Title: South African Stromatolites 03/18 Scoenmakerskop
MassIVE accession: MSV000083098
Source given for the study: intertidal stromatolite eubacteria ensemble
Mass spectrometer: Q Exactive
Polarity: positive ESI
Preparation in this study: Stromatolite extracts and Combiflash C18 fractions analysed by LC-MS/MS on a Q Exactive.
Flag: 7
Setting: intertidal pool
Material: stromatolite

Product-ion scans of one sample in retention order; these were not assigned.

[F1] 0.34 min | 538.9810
365.1061|1000
203.0528|127
80.9482|125
185.0424|44
423.0638|42
363.0339|27
222.9602|25
165.0011|20
220.8971|19
445.0345|17
280.9198|14
238.9078|13
196.8650|12

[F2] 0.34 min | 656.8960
365.1060|1000
80.9481|344
203.0525|150
82.9452|91
198.8623|57
256.8208|54
196.8651|43
185.0428|41
423.0659|39
222.9601|29
363.0324|21
314.7799|17
425.0602|16
367.1128|16

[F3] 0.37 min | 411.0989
245.0510|1000
143.0191|297
227.0402|275
185.0298|262
263.0616|200
161.0298|178
383.1040|148
305.0721|112
411.0954|105
155.0190|97
249.0462|87
203.0401|83
173.0300|82
167.0189|76

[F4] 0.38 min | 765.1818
365.1060|1000
423.0645|176
80.9482|104
203.0532|68
165.0015|26
185.0426|20
177.0018|16
91.9049|15
739.2229|15
338.6973|12

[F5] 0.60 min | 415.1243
215.0206|1000
197.0098|468
315.0730|212
255.0522|200
297.0620|99
275.0294|98
154.9995|77
233.0313|55
96.9577|53
238.0370|41
243.0849|30
333.0713|28
275.1111|27
293.0393|27

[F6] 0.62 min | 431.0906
291.0068|1000
331.0382|351
349.0491|327
232.9651|325
272.9972|268
431.0916|263
309.0181|240
373.0479|137
391.0583|124
214.9545|115
250.9754|111
290.9745|59
230.9886|42
229.9862|36

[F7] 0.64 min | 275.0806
243.0843|1000
193.0388|115
175.0282|107
217.0387|101
235.0492|82
98.9755|76
116.9861|76
134.9965|62
133.0174|59
115.0068|40
184.0334|39
211.0493|32
157.0171|22
177.0069|20

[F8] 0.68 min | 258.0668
258.0670|1000
234.9609|132
240.0566|104
193.0388|99
116.9859|91
98.9756|90
216.9508|79
217.0382|75
141.0718|73
235.0486|62
171.0629|62
84.9599|58
194.0432|43
175.0284|43

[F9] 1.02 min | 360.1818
215.9942|1000
163.0756|857
105.0338|338
142.0869|175
91.0523|164
123.0333|148
144.0962|142

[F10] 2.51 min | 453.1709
149.0187|1000
249.0712|587
163.0343|236
104.9923|14
227.0888|12

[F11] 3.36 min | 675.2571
349.1239|1000
163.0343|790
249.0712|721
149.0186|597
675.2592|189
263.0871|146
575.2043|96
145.0237|44
625.9601|37
339.2112|34
150.1525|29
167.9763|28
245.7199|28

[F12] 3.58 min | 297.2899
238.2170|1000
297.2903|990
232.9285|455
250.9392|346
204.9330|91
126.0911|86
176.9381|74
84.9599|64
196.1700|58
158.9276|57
222.9443|48
214.9177|41
255.9442|36
186.9230|33

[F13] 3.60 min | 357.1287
275.0811|1000
357.1310|734
175.0281|499
193.0386|473
90.9769|304
215.0591|267
217.0386|194
257.0707|161
293.0919|158
233.0702|143
115.0068|136
133.0173|118
98.9755|110
134.9965|92

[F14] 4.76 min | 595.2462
595.2458|1000
282.9807|300
537.3005|216
313.2066|184
264.9694|143
201.0073|103
300.9910|87
331.2163|80
143.0019|72
91.9026|60
423.6788|49
83.9839|38

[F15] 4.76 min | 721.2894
97.0285|1000
237.0105|496
409.0247|302
721.2905|277
329.0578|255
391.0136|179
313.2751|124
703.2826|74
380.3165|40
195.0003|36
311.0487|21
91.9059|18
109.1013|17
218.9975|16

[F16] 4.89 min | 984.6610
494.3457|1000
407.2771|997
391.2825|172
435.2713|20

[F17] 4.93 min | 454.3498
367.2825|1000
454.3512|379
351.2876|284
313.2752|75
413.2657|31
444.9192|13
81.0701|13
450.0602|12
84.0074|12

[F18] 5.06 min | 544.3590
457.2926|1000
544.3613|426
441.2977|391
104.1053|228
485.2659|177
146.9819|69
86.0950|33
115.0848|32
104.1130|29
339.2884|24
184.0723|13
86.1007|12
335.1660|12
95.0843|11

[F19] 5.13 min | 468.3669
381.2980|1000
468.3665|384
365.3031|294
327.2912|26

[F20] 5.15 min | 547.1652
547.1646|1000
519.1704|818
491.1758|424
398.1421|175
397.1340|129
490.1662|61
518.1585|48
396.1268|33
425.1278|32
502.1647|21
412.1184|21
501.1595|20
473.1646|18
489.1602|18

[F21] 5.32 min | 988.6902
496.3614|1000
409.2928|961
393.2978|190
437.2867|19

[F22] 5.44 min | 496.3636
393.2980|1000
409.2929|540
496.3618|337
437.2866|71
341.3061|45
104.1069|41
342.3082|40
184.0729|32
86.0958|15
155.0101|14
109.1005|10

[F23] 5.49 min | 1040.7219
435.3084|1000
522.3765|991
419.3137|129
463.3036|32
377.1000|16
89.9452|14

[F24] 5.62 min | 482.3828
395.3136|1000
482.3825|354
379.3187|278

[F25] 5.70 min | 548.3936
461.3240|1000
548.3926|505
445.3294|165
489.3199|36
520.1750|16
317.8802|11
207.9648|11
267.8763|11
313.2283|10
166.7934|10
91.9059|10

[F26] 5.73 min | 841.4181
841.4093|1000
323.1470|828
223.0948|752
423.1990|376
523.2527|225
241.1044|223
541.2621|173
341.1561|155
441.2099|134
641.3179|128
623.3030|108
723.3498|87
741.3702|81
123.0412|43

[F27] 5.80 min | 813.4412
813.4413|1000
120.0809|191
91.9037|114
184.0736|79
657.3231|71
553.2961|59
510.2573|56
773.6688|55
283.1416|54
534.9921|52

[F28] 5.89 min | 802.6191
681.5449|1000
140.0683|667
802.6215|508
417.2968|264
715.5582|200
184.0738|151
740.6133|132
685.5333|80
377.3041|60
717.1261|51
605.0449|48
362.6586|42

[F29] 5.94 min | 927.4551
927.4549|1000
323.1465|604
223.0941|572
309.1309|564
409.1849|290
509.2400|243
209.0783|233
423.1974|220
241.1049|165
609.2892|133
523.2560|103
541.2646|99
91.9049|81
441.2090|78

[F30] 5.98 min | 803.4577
803.4574|1000
373.1740|298
226.1053|142
453.2727|111
311.1370|67
188.0684|59
682.5477|21
140.0683|15
596.3699|13
184.0731|12
113.0211|11
471.2863|9
618.3549|9
327.1331|7

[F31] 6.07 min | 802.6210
681.5432|1000
802.6177|752
140.0683|727
417.2956|247
715.5455|192
184.0735|131
685.5349|106
740.6206|89
261.1329|53
653.3515|52
297.8792|49
460.9037|47

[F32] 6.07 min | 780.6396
780.6376|1000
252.1442|806
516.3901|505
498.3806|281
118.0862|214
454.3917|76
95.0856|37
436.3803|34
216.1242|33
81.0703|28
145.1026|25
411.4419|25
165.9433|24
201.7664|24

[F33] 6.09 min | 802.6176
802.6158|1000
681.5430|994
140.0683|691
417.2978|250
715.5493|184
740.6182|179
184.0738|116
685.5351|68
736.1258|49
377.3047|48
549.7698|45
469.5177|41
501.2719|40
203.9378|34

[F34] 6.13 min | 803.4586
803.4558|1000
682.5460|304
140.0683|190
443.2506|162
599.4489|155
621.4327|90
90.9769|88
296.1837|85
188.0682|78
184.0742|62
383.1977|62
716.5526|53
325.1521|51
417.2961|41

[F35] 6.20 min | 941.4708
323.1472|1000
941.4713|875
223.0944|661
423.1993|495
523.2556|214
241.1047|174
341.1569|157
541.2621|153
441.2116|147
623.3044|123
641.3141|104
723.3535|68
676.7790|51
500.8826|43

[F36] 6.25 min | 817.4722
817.4726|1000
373.1737|315
226.1052|170
467.2884|129
188.0683|70
325.1523|65
610.3847|16
113.0211|13
485.2971|12
632.3660|9
180.0994|5
341.1463|5

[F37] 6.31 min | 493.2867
97.0285|1000
493.2870|856
194.9999|277
237.0106|177
164.9892|60
104.9681|39
219.0000|33
138.9737|25
122.9787|23
115.0391|14
162.9735|13
163.0105|12
475.2776|12

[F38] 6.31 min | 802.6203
681.5432|1000
140.0683|650
802.6182|555
417.2975|297
715.5512|219
184.0740|124
740.6183|104
685.5329|78
377.3042|63
122.0575|33
91.9057|31
699.5534|30
436.3816|26
98.0963|24

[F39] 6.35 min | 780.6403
780.6369|1000
252.1444|820
516.3895|592
498.3790|387
118.0863|260
454.3859|71
146.9823|42
436.3811|40
100.0758|35
83.0859|34
95.0858|34
236.1498|32
216.1242|31
84.0810|29

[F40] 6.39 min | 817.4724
817.4727|1000
373.1737|256
226.1052|142
467.2877|118
188.0683|76
325.1520|52
610.3842|13
485.3012|11
226.1277|9
313.2735|7
754.8344|7
113.0210|6
277.1862|6
472.8442|6

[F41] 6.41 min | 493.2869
97.0286|1000
493.2867|793
194.9999|282
237.0106|162
164.9891|56
104.9682|36
218.9997|26
288.9215|25
475.2757|20
91.9026|20
122.9786|20
220.9338|17
138.9729|17
90.9769|15

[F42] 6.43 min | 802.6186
681.5432|1000
140.0683|721
802.6177|582
417.2980|271
715.5516|171
184.0738|150
740.6179|123
685.5383|95
377.3062|63
399.2864|43
436.3801|30
777.4316|28
114.0895|27
122.0583|26

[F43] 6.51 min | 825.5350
825.5374|1000
606.4012|115
497.3109|108
201.0730|107
784.4810|105
91.9047|71
351.2119|59
517.9089|58
497.7021|56
572.4490|54
775.8145|51
139.9653|46
83.1067|40

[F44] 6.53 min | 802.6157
681.5441|1000
140.0683|735
802.6163|584
417.2971|265
184.0733|175
715.5494|173
685.5348|77
740.6118|73
399.2847|64
710.4500|61
244.1337|59
134.0964|45
388.3363|43
262.1442|39

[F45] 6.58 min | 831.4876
831.4886|1000
387.1895|302
240.1209|173
467.2885|116
188.0683|80
325.1527|67
624.3976|17
127.0367|15
194.1145|10
485.3028|8
222.1098|7
632.3677|7
301.1528|6

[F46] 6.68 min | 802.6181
681.5433|1000
140.0683|694
802.6177|495
417.2982|274
715.5525|189
184.0734|157
740.6140|99
685.5391|67
377.3073|58
399.2881|33
699.5548|32
86.0966|26
122.0576|23
91.9049|22

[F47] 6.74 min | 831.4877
831.4890|1000
387.1901|240
240.1211|130
467.2878|75
188.0681|73
325.1532|63
91.9066|20
127.0374|20
184.0732|19
748.4929|17
577.0513|17
684.2565|15
259.8369|15
227.7359|14

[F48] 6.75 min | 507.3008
97.0285|1000
507.3013|894
194.9997|242
237.0104|165
164.9894|59
104.9681|45
218.9996|34
138.9732|30
409.3457|29
122.9782|22
85.0284|18
85.1013|17
466.3343|16
81.0702|14

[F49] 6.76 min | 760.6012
184.0735|1000
673.5378|341
760.6061|271
86.0967|105
686.5687|85
124.9998|48
185.0770|28
113.0599|25
85.0287|18
391.2820|16
605.4472|14
587.4311|13
249.1505|11
417.2960|11

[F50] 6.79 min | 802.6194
681.5436|1000
140.0683|804
802.6143|551
417.2980|276
184.0734|183
715.5529|150
740.6193|117
685.5385|76
377.3043|48
91.9048|33
399.2868|29
169.1012|29
699.5516|29
418.0398|27

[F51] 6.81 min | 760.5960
184.0735|1000
673.5369|306
760.5977|225
86.0966|103
686.5693|74
124.9999|50
548.5052|23
113.0598|22
85.0287|22
185.0770|20
186.0777|17
391.2847|17
135.1171|17
417.2972|16

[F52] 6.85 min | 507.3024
97.0285|1000
507.3026|879
194.9998|258
237.0104|154
164.9893|55
219.0000|34
104.9682|33
138.9734|28
122.9785|20
162.9730|15
115.0393|13
489.2902|12
163.0100|10

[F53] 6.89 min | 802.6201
681.5436|1000
140.0683|631
802.6207|513
417.2984|242
715.5496|242
184.0736|215
740.6206|106
685.5396|85
377.3075|54
86.0968|48
91.9050|35
313.2747|33
399.2889|33
95.0856|30

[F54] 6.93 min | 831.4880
831.4888|1000
471.2835|220
324.2150|106
188.0684|80
383.1946|78
325.1526|56
211.1310|23
624.3989|21
278.2097|18
401.2054|16
548.2745|13
301.1526|9
369.1771|9
661.3544|7

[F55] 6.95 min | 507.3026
97.0286|1000
507.3031|837
194.9999|278
237.0105|160
164.9893|58
104.9681|38
219.0000|30
138.9736|25
122.9787|23
489.2916|14
163.0099|14
115.0391|12
162.9735|12
176.9892|11

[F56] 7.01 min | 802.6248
681.5436|1000
184.0736|871
140.0684|714
802.6216|546
417.2985|273
715.5508|211
740.6190|146
86.0966|89
685.5364|73
377.3036|56
399.2899|37
125.0002|35
699.5590|28
433.2948|26

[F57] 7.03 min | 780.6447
780.6370|1000
252.1445|731
516.3898|552
498.3794|282
118.0864|225
454.3914|69
436.3777|55
146.9823|43
95.0857|35
100.0758|27
81.0702|26
86.0967|25
339.2900|23
178.1080|23

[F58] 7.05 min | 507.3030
97.0285|1000
507.3029|855
194.9999|276
237.0105|163
164.9893|61
104.9681|39
219.0001|37
122.9787|29
138.9736|28
115.0390|15
489.2916|14
162.9739|13
176.9894|10

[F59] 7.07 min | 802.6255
681.5436|1000
140.0683|792
184.0736|683
802.6215|593
417.2980|273
715.5496|202
685.5397|84
740.6182|83
86.0967|72
699.5581|43
377.3038|36
125.0002|32
91.9047|32
95.0857|26

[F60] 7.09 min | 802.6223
681.5433|1000
140.0684|763
802.6234|576
184.0736|500
417.2981|250
715.5508|176
740.6152|130
685.5418|99
377.3061|56
86.0966|51
125.0002|48
399.2863|46
699.5560|44
283.2617|40
